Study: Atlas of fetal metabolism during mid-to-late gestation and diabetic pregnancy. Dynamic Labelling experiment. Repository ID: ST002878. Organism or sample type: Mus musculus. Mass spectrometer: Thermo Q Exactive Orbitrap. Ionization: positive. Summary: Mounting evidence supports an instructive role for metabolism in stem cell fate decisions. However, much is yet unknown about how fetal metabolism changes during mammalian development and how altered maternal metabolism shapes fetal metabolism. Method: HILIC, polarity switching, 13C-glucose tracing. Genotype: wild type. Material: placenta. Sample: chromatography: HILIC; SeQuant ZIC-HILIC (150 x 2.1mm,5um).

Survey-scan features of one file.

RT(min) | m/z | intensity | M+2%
22.61 | 262.1431 | 3.5e3 | -
22.66 | 142.0054 | 1.3e4 | -
22.66 | 366.8683 | 1.0e4 | -
22.66 | 322.8784 | 9.9e3 | -
22.66 | 186.9118 | 8.0e3 | -
22.66 | 284.9196 | 7.2e3 | -
22.66 | 162.9531 | 7.0e3 | -
22.66 | 466.8271 | 4.7e3 | -
22.66 | 382.8444 | 4.5e3 | -
22.66 | 126.0661 | 3.8e3 | -
22.66 | 200.9383 | 3.3e3 | -
22.71 | 140.9712 | 5.9e4 | -
22.71 | 180.9637 | 4.6e4 | -
22.71 | 240.9298 | 1.4e4 | -
22.71 | 226.9037 | 7.9e3 | -
22.71 | 306.9011 | 7.2e3 | -
22.71 | 388.8499 | 6.0e3 | -
22.71 | 422.8375 | 5.3e3 | -
22.71 | 108.0446 | 3.7e3 | -
22.77 | 250.8914 | 1.0e4 | -
22.77 | 88.0397 | 9.4e3 | -
22.77 | 290.8833 | 8.4e3 | -
22.77 | 272.9144 | 8.3e3 | -
22.77 | 467.9858 | 7.0e3 | -
22.77 | 262.9120 | 5.9e3 | -
22.77 | 484.8941 | 5.3e3 | -
22.77 | 312.9067 | 4.1e3 | -
22.77 | 346.8940 | 4.1e3 | -
22.77 | 202.9456 | 4.0e3 | -
22.77 | 184.9195 | 3.9e3 | -
22.77 | 472.8322 | 3.6e3 | -
22.82 | 286.9275 | 1.7e4 | -
22.82 | 423.9600 | 9.2e3 | -
22.82 | 206.9428 | 6.5e3 | -
22.82 | 352.8990 | 6.2e3 | -
22.82 | 356.8548 | 6.0e3 | -
22.82 | 97.0400 | 5.6e3 | -
22.82 | 484.8403 | 4.8e3 | -
22.82 | 181.0858 | 3.5e3 | -
22.88 | 552.8092 | 5.5e4 | -
22.88 | 486.8375 | 4.7e4 | -
22.88 | 424.8632 | 3.6e4 | -
22.88 | 318.8992 | 2.7e4 | -
22.88 | 530.8271 | 2.5e4 | -
22.88 | 486.8627 | 8.6e3 | -
22.88 | 316.9040 | 8.1e3 | -
22.88 | 89.0713 | 7.8e3 | -
22.88 | 128.9582 | 7.5e3 | -
22.88 | 87.0557 | 6.1e3 | -
22.88 | 101.0712 | 5.1e3 | -
22.88 | 507.9780 | 4.1e3 | -
22.88 | 529.9242 | 3.7e3 | -
22.88 | 174.1121 | 3.5e3 | -
22.93 | 102.0552 | 6.5e4 | -
22.93 | 216.0659 | 2.7e4 | -
22.93 | 252.9278 | 1.0e4 | -
22.93 | 136.0755 | 7.8e3 | -
22.93 | 72.0449 | 6.3e3 | -
22.93 | 115.0503 | 5.5e3 | -
22.99 | 144.9928 | 1.4e4 | -
22.99 | 335.1565 | 1.3e4 | -
22.99 | 128.9476 | 6.7e3 | -
23.04 | 173.1169 | 7.6e4 | -
23.04 | 199.1690 | 7.6e4 | -
23.04 | 193.1333 | 7.2e4 | -
23.04 | 314.3044 | 6.6e4 | -
23.04 | 107.0705 | 5.6e4 | -
23.04 | 313.1748 | 5.4e4 | -
23.04 | 286.2732 | 5.3e4 | -
23.04 | 318.2992 | 4.4e4 | -
23.04 | 111.1170 | 4.4e4 | -
23.04 | 283.1645 | 4.1e4 | -
23.04 | 294.2055 | 4.0e4 | -
23.04 | 198.0006 | 3.7e4 | -
23.04 | 212.1639 | 3.7e4 | -
23.04 | 335.1955 | 3.6e4 | -
23.04 | 258.2422 | 3.5e4 | -
23.04 | 177.0543 | 3.4e4 | -
23.04 | 214.1795 | 3.4e4 | -
23.04 | 151.0963 | 3.4e4 | -
23.04 | 177.1271 | 3.3e4 | -
23.04 | 315.2520 | 3.3e4 | -
23.04 | 222.1483 | 3.3e4 | -
23.04 | 406.2210 | 3.2e4 | -
23.04 | 327.0071 | 3.2e4 | -
23.04 | 415.2100 | 3.0e4 | -
23.04 | 197.0167 | 3.0e4 | -
23.04 | 370.2326 | 2.9e4 | -
23.04 | 329.0040 | 2.9e4 | -
23.04 | 227.2002 | 2.8e4 | -
23.04 | 203.1065 | 2.8e4 | -
23.04 | 200.1642 | 2.7e4 | -
23.04 | 163.1325 | 2.7e4 | -
23.04 | 375.1877 | 2.5e4 | -
23.04 | 274.9433 | 2.4e4 | -
23.04 | 249.1845 | 2.4e4 | -
23.04 | 197.1533 | 2.3e4 | -
23.04 | 213.1843 | 2.3e4 | -
23.04 | 297.1588 | 2.2e4 | -
23.04 | 123.0804 | 2.2e4 | -
23.04 | 243.1484 | 2.1e4 | -
23.04 | 298.2732 | 2.1e4 | -
23.04 | 233.1894 | 2.0e4 | -
23.04 | 135.1166 | 1.9e4 | -
23.04 | 388.2105 | 1.9e4 | -
23.04 | 111.0806 | 1.8e4 | -
23.04 | 183.1740 | 1.8e4 | -
23.04 | 89.0601 | 1.8e4 | -
23.04 | 139.1115 | 1.7e4 | -
23.04 | 141.0908 | 1.6e4 | -
23.04 | 127.1117 | 1.6e4 | -
23.04 | 261.1590 | 1.6e4 | -
23.04 | 193.0017 | 1.6e4 | -
23.04 | 153.1271 | 1.5e4 | -
23.04 | 195.1376 | 1.5e4 | -
23.04 | 113.0710 | 1.5e4 | -
23.04 | 183.1012 | 1.5e4 | -
23.04 | 179.9900 | 1.5e4 | -
23.04 | 149.1322 | 1.5e4 | -
23.04 | 225.1843 | 1.4e4 | -
23.04 | 121.1012 | 1.4e4 | -
23.04 | 151.1115 | 1.4e4 | -
23.04 | 336.1793 | 1.4e4 | -
23.04 | 255.2310 | 1.4e4 | -
23.04 | 209.1536 | 1.4e4 | -
23.04 | 195.1742 | 1.4e4 | -
23.04 | 250.9995 | 1.3e4 | -
23.04 | 167.1065 | 1.3e4 | -
23.04 | 137.1323 | 1.3e4 | -
23.04 | 181.1218 | 1.2e4 | -
23.04 | 155.9901 | 1.2e4 | -
23.04 | 133.1010 | 1.2e4 | -
23.04 | 169.1220 | 1.2e4 | -
23.04 | 291.1695 | 1.2e4 | -
23.04 | 97.0651 | 1.1e4 | -
23.04 | 235.1689 | 1.1e4 | -
23.04 | 244.1325 | 1.1e4 | -
23.04 | 158.1174 | 1.1e4 | -
23.04 | 186.1487 | 1.1e4 | -
23.04 | 223.0958 | 1.0e4 | -
23.04 | 165.1272 | 1.0e4 | -
23.04 | 169.0856 | 9.9e3 | -
23.04 | 115.9641 | 9.5e3 | -
23.04 | 215.1636 | 9.5e3 | -
23.04 | 147.0802 | 9.5e3 | -
23.04 | 253.1790 | 9.3e3 | -
23.04 | 171.1014 | 9.2e3 | -
23.04 | 198.1486 | 8.9e3 | -
23.04 | 281.2466 | 8.8e3 | -
23.04 | 198.1124 | 8.5e3 | -
23.04 | 185.1533 | 8.4e3 | -
23.04 | 157.0857 | 8.2e3 | -
23.04 | 230.9159 | 7.9e3 | -
23.04 | 157.1221 | 7.7e3 | -
23.04 | 185.1170 | 7.2e3 | -
23.04 | 240.1701 | 6.6e3 | -
23.04 | 184.1329 | 6.5e3 | -
23.04 | 141.1271 | 5.9e3 | -
23.04 | 179.1063 | 5.9e3 | -
23.04 | 299.2573 | 5.7e3 | -
23.04 | 99.0807 | 5.5e3 | -
23.09 | 144.9819 | 7.7e4 | -
23.09 | 238.1795 | 7.5e4 | -
23.09 | 280.2627 | 6.4e4 | -
23.09 | 117.0699 | 5.8e4 | -
23.09 | 170.1173 | 5.3e4 | -
23.09 | 211.1689 | 5.2e4 | -
23.09 | 250.1771 | 5.1e4 | -
23.09 | 193.1583 | 4.8e4 | -
23.09 | 153.0907 | 4.6e4 | -
23.09 | 272.2576 | 4.2e4 | -
23.09 | 146.9801 | 3.5e4 | -
23.09 | 135.0803 | 3.4e4 | -
23.09 | 186.1849 | 3.0e4 | -
23.09 | 175.1478 | 2.8e4 | -
23.09 | 142.1225 | 2.7e4 | -
23.09 | 125.0961 | 2.6e4 | -
23.09 | 119.0855 | 2.5e4 | -
23.09 | 198.1848 | 2.4e4 | -
23.09 | 156.1381 | 2.3e4 | -
23.09 | 336.3248 | 2.2e4 | -
23.09 | 219.0985 | 2.2e4 | -
23.09 | 196.1694 | 2.1e4 | -
23.09 | 137.0959 | 2.1e4 | -
23.09 | 188.1278 | 2.1e4 | -
23.09 | 166.0860 | 2.0e4 | -
23.09 | 123.1168 | 1.9e4 | -
23.09 | 197.1281 | 1.9e4 | -
23.09 | 107.0858 | 1.9e4 | -
23.09 | 226.1797 | 1.8e4 | -
23.09 | 168.1380 | 1.7e4 | -
23.09 | 152.1067 | 1.5e4 | -
23.09 | 273.1842 | 1.5e4 | -
23.09 | 154.1223 | 1.4e4 | -
23.09 | 121.9661 | 1.4e4 | -
23.09 | 81.0703 | 1.3e4 | -
23.09 | 183.1378 | 1.2e4 | -
23.09 | 223.1686 | 1.1e4 | -
23.09 | 184.1694 | 1.1e4 | -
23.09 | 182.1173 | 1.1e4 | -
